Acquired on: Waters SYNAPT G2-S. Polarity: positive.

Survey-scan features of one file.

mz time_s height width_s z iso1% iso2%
291.117 642 7.0e3 17 - - -
225.086 642 6.2e3 17 - - -
290.159 646 4.1e6 14 - - -
348.069 646 9.1e4 14 - - -
176.128 646 2.5e4 21 - - -
144.102 646 8.8e3 26 - - -
319.150 646 7.3e3 14 - - -
216.086 646 7.3e3 14 - - -
160.133 651 1.1e6 12 - - -
101.060 651 1.1e5 12 - - -
439.098 651 9.2e3 38 - - -
199.990 655 5.1e4 12 - - -
233.149 655 6.5e3 17 - - -
296.065 658 3.9e5 16 - - -
104.107 658 3.2e5 16 - - -
258.109 658 1.2e5 12 - - -
236.992 658 7.0e4 16 - - -
721.181 658 6.8e3 38 - - -
365.104 663 4.4e5 17 1 11 2
364.119 663 7.0e4 17 1 8 -
381.077 663 3.1e4 26 1 14 -
426.989 663 2.8e4 21 - - -
305.083 663 1.4e4 17 - - -
267.044 663 1.4e4 17 - - -
200.040 663 1.3e4 30 - - -
245.062 663 9.8e3 14 - - -
128.953 667 2.7e5 17 1 1 -
104.993 667 7.9e4 17 - - -
186.995 667 5.1e4 17 - - -
451.098 667 5.1e4 63 1 23 5
316.919 667 4.5e4 22 1 4 -
292.958 667 4.1e4 17 - - -
268.997 667 2.6e4 17 - - -
398.922 667 1.3e4 22 - - -
538.966 667 1.2e4 17 - - -
644.929 667 1.1e4 17 - - -
562.927 667 1.1e4 17 - - -
250.948 667 1.1e4 22 - - -
480.924 667 1.1e4 17 - - -
438.914 667 1.0e4 17 - - -
374.960 667 9.6e3 17 - - -
668.890 667 8.4e3 17 - - -
586.887 667 7.4e3 17 - - -
496.956 667 6.4e3 17 - - -
681.115 672 3.0e4 30 1 34 10
234.917 672 2.3e4 22 - - -
274.909 672 2.2e4 22 - - -
469.108 672 1.7e4 67 1 24 -
340.880 672 1.6e4 22 - - -
639.105 672 1.6e4 46 1 34 -
144.927 672 1.5e4 26 - - -
369.211 672 1.4e4 17 - - -
446.844 672 1.2e4 17 - - -
356.911 672 1.2e4 22 - - -
422.883 672 1.1e4 17 - - -
533.175 672 1.1e4 63 1 33 -
504.885 672 9.0e3 17 - - -
552.808 672 8.3e3 17 - - -
462.875 672 8.2e3 17 - - -
495.123 672 7.5e3 63 1 26 -
599.113 676 1.9e5 42 1 28 7
697.164 676 1.4e5 47 1 33 12
681.190 676 1.1e5 42 1 34 9
791.153 676 7.8e4 42 1 41 12
779.241 676 3.5e4 51 - - -
763.268 676 3.1e4 47 1 42 14
643.138 676 2.2e4 47 1 34 11
743.225 676 1.8e4 47 1 43 13
328.110 676 1.8e4 17 - - -
677.123 676 1.7e4 51 1 32 -
725.216 676 1.6e4 47 1 41 16
357.212 676 1.5e4 21 - - -
631.138 676 1.2e4 51 1 36 9
713.216 676 1.1e4 51 1 37 -
405.145 676 1.0e4 21 - - -
729.189 676 9.4e3 55 - - -
835.179 676 8.6e3 47 1 48 -
839.153 676 7.5e3 51 - - -
823.179 676 6.8e3 47 1 44 -
807.293 676 6.8e3 42 1 54 -
348.069 681 6.9e5 12 - - -
136.062 681 3.3e5 12 - - -
661.148 681 2.0e4 51 1 33 8
759.205 681 1.9e4 60 - - -
551.186 681 1.1e4 56 1 34 -
781.244 681 7.2e3 21 - - -
216.984 688 1.5e5 16 - - -
426.989 688 1.0e5 12 - - -
611.023 688 7.2e4 12 - - -
305.109 688 1.6e4 16 - - -
164.930 688 1.4e4 16 - - -
349.099 688 1.3e4 16 - - -
124.938 688 8.3e3 16 - - -
110.071 688 7.4e3 72 - - -
356.073 688 6.8e3 12 - - -
260.171 693 4.0e4 17 - - -
331.110 693 6.8e3 26 - - -
401.212 697 1.2e4 21 - - -
760.210 697 1.0e4 56 - - -
737.161 702 3.5e4 14 - - -
550.124 702 2.9e4 17 1 24 13
142.948 702 1.7e4 17 - - -
572.105 702 1.4e4 17 - - -
685.200 702 8.0e3 90 1 57 44
120.966 702 7.2e3 30 - - -
346.040 705 6.0e4 47 - - -
198.088 705 1.5e4 26 - - -
355.070 705 8.7e3 21 - - -
322.069 710 5.8e4 17 - - -
189.159 710 3.7e4 26 1 9 -
130.086 710 2.0e4 30 1 8 -
193.027 710 1.9e4 17 - - -
832.234 710 6.9e3 90 - - -
428.034 714 4.7e5 12 1 10 -
450.016 714 1.3e5 12 - - -
136.062 714 9.1e4 17 - - -
246.078 714 6.3e3 21 - - -
364.120 718 2.3e5 16 1 11 -
380.093 718 1.9e5 12 1 11 -
425.194 718 1.5e4 30 - - -
484.274 718 7.3e3 39 1 26 -
580.137 718 6.8e3 21 - - -
588.173 718 6.4e3 21 - - -
511.094 723 1.3e5 18 - - -
324.127 723 1.1e5 18 - - -
342.138 723 9.2e4 18 - - -
306.117 723 6.4e4 14 - - -
180.087 723 5.5e4 18 - - -
184.073 723 5.5e4 14 - - -
668.152 723 4.9e4 26 - - -
288.106 723 3.8e4 14 - - -
162.076 723 2.9e4 18 - - -
684.199 723 1.6e4 90 - - -
144.065 723 1.5e4 18 - - -
222.096 723 1.5e4 21 - - -
204.086 723 9.9e3 18 - - -
247.093 723 9.0e3 18 - - -
278.142 723 8.5e3 18 - - -
664.168 726 4.8e6 13 1 25 -
702.124 726 1.0e5 18 1 23 -
112.051 726 3.8e4 25 - - -
130.050 726 2.8e4 18 - - -
283.018 726 2.1e4 18 - - -
349.069 732 6.6e4 18 - - -
152.057 735 3.9e5 18 - - -
428.095 735 1.3e4 12 - - -
429.088 735 6.3e3 21 - - -
239.150 740 4.0e5 12 1 10 -
180.077 740 1.1e5 12 - - -
429.116 740 8.8e4 30 1 22 -
134.071 740 2.0e4 12 - - -
473.141 740 1.1e4 30 1 26 -
240.231 740 6.9e3 47 - - -
451.097 744 1.4e4 34 - - -
299.013 744 1.1e4 12 - - -
813.199 744 8.3e3 46 - - -
584.155 744 6.3e3 21 - - -
428.035 748 2.8e5 16 1 10 -
508.000 748 1.5e5 12 - - -
136.062 748 5.1e4 16 - - -
450.016 748 2.8e4 16 - - -
664.781 748 2.4e4 21 2 77 -
410.024 748 1.6e4 16 - - -
670.176 748 1.5e4 12 - - -
465.990 748 1.5e4 16 - - -
130.086 753 1.8e4 25 1 9 -
657.118 756 1.1e4 21 - - -
673.092 756 1.0e4 21 - - -
422.222 756 9.2e3 14 - - -
635.137 761 4.2e5 17 1 21 10
651.111 761 3.9e5 17 1 22 17
775.207 761 8.6e4 22 1 30 -
757.196 761 1.6e4 17 - - -
797.188 761 1.3e4 14 - - -
813.162 761 8.7e3 14 - - -
613.156 765 6.7e6 14 1 29 15
484.114 765 1.4e6 14 1 17 10
355.072 765 5.8e5 14 1 11 -
307.082 765 2.4e5 14 2 24 -
538.124 765 1.9e5 14 - - -
130.050 765 1.7e5 14 - - -
409.082 765 1.1e5 14 - - -
308.087 765 8.8e4 14 - - -
231.042 765 8.0e4 14 - - -
298.568 765 5.7e4 14 - - -
275.566 765 4.4e4 14 - - -
257.076 765 2.9e4 14 - - -
243.042 765 2.9e4 14 - - -
177.032 765 2.1e4 14 - - -
550.124 765 1.9e4 17 1 23 -
179.048 765 1.8e4 14 - - -
828.222 765 1.6e4 21 2 91 -
543.129 770 1.8e4 16 - - -
742.196 770 1.7e4 21 - - -
527.154 770 1.4e4 34 - - -
246.180 770 6.6e3 16 - - -
180.087 774 2.2e4 21 - - -
508.000 778 1.5e4 33 1 14 -
263.159 783 1.1e4 26 - - -
813.196 783 7.1e3 119 - - -
184.073 795 2.3e6 17 - - -
104.107 795 1.0e5 17 - - -
162.955 795 9.5e3 12 - - -
467.071 807 9.7e3 107 - - -
746.206 830 1.2e4 21 - - -
730.232 830 7.6e3 21 - - -
825.692 842 7.6e3 17 - - -
839.446 846 2.1e4 17 1 15 14
839.550 846 1.8e4 17 - - -
799.431 846 1.6e4 12 - - -
799.618 846 1.5e4 17 1 39 -
799.382 846 1.4e4 12 3 76 -
763.135 846 1.4e4 12 - - -
763.318 846 1.3e4 17 - - -
799.568 846 1.3e4 30 - - -
763.227 846 1.2e4 21 - - -
763.366 846 1.1e4 22 - - -
763.180 846 1.1e4 26 - - -
839.499 846 1.1e4 17 1 46 -
839.606 846 1.0e4 26 - - -
799.660 846 9.8e3 21 - - -
799.523 846 9.6e3 22 - - -
841.396 846 7.0e3 64 1 50 -
840.599 846 6.4e3 26 - - -
799.482 851 8.8e3 26 - - -
808.899 851 7.5e3 30 - - -
808.742 854 7.2e3 30 - - -
705.180 859 5.2e4 16 1 24 -
689.206 859 2.6e4 21 - - -
615.086 863 1.5e5 199 - - -
617.089 863 2.0e4 174 - - -
616.089 875 4.3e4 199 - - -
792.069 880 8.5e3 25 3 82 -
791.902 884 7.4e3 17 3 90 -
239.113 889 1.1e4 54 - - -
298.186 889 8.5e3 51 1 18 -
404.173 901 1.6e4 21 1 24 -
770.728 901 1.5e4 17 - - -
770.559 901 1.3e4 17 3 99 -
266.159 901 1.1e4 17 - - -
467.071 901 1.0e4 114 1 26 -
660.766 901 1.0e4 17 - - -
771.060 901 1.0e4 17 - - -
442.128 901 9.4e3 21 1 30 -
360.183 901 9.2e3 21 - - -
660.623 901 6.3e3 21 - - -
659.112 910 1.5e4 485 1 35 16
172.108 910 1.0e4 17 - - -
594.157 922 4.7e5 177 1 29 6
577.131 922 4.5e5 197 1 28 6
832.235 922 5.6e4 226 1 80 68
116.071 922 8.9e3 34 - - -
203.150 926 1.3e5 26 1 9 2
158.129 926 1.1e4 29 1 7 -
685.224 926 6.6e3 29 - - -
431.121 939 6.3e3 194 - - -
429.116 948 1.7e5 194 - - -
341.016 955 1.1e4 202 - - -
385.090 960 3.7e4 235 - - -
355.068 960 2.5e4 240 1 32 -
429.086 960 8.8e3 198 - - -
399.105 960 7.6e3 256 - - -
430.119 964 3.6e4 201 - - -
473.141 964 3.1e4 193 1 24 6
193.049 969 3.0e4 315 - - -
493.183 969 1.4e4 303 1 29 -
207.065 972 1.5e4 282 - - -
386.093 972 7.8e3 235 - - -
149.023 977 1.0e4 247 - - -
511.193 981 2.6e4 247 1 30 7
704.237 981 1.5e4 290 - - -
673.224 981 8.1e3 344 - - -
663.449 981 6.6e3 211 1 44 -
301.142 984 1.3e4 332 - - -
237.075 989 2.5e4 256 - - -
742.289 989 8.1e3 437 - - -
415.034 989 7.1e3 206 - - -
623.163 989 6.7e3 289 - - -
676.235 993 1.2e5 362 1 36 9
638.183 993 8.9e3 289 - - -
660.211 998 3.4e4 442 1 26 -
761.214 998 2.0e4 252 - - -
591.146 1002 1.0e4 273 - - -
785.312 1006 9.6e3 289 - - -
659.208 1010 9.7e4 442 - - -
621.157 1010 8.7e4 268 1 33 -
703.234 1010 4.0e4 285 - - -
281.050 1010 2.0e4 226 1 27 -
741.286 1010 1.8e4 434 - - -
813.197 1010 1.7e4 268 - - -
209.153 1014 8.2e3 240 - - -
720.260 1014 7.5e3 282 1 51 24
762.213 1019 9.3e3 218 1 38 -
760.214 1022 4.5e4 247 - - -
830.224 1022 1.0e4 282 - - -
610.181 1027 9.5e4 209 - - -
758.312 1027 3.8e4 382 1 49 13
226.179 1027 1.0e4 235 - - -
814.201 1027 7.9e3 280 - - -
771.178 1027 7.9e3 306 - - -
612.179 1031 3.8e4 209 1 40 -
537.163 1031 1.1e4 209 - - -
641.197 1031 9.3e3 433 - - -
684.199 1036 9.4e4 211 1 63 46
758.217 1036 6.9e4 218 - - -
759.214 1036 6.0e4 289 - - -
194.154 1036 7.6e3 252 - - -
538.161 1039 7.9e3 209 1 57 19
503.104 1039 7.0e3 219 - - -
611.181 1048 5.2e4 214 - - -
536.162 1048 2.2e4 206 - - -
792.157 1148 7.6e3 211 1 37 -
741.189 1161 1.5e4 382 - - -
839.153 1161 9.5e3 202 1 42 -
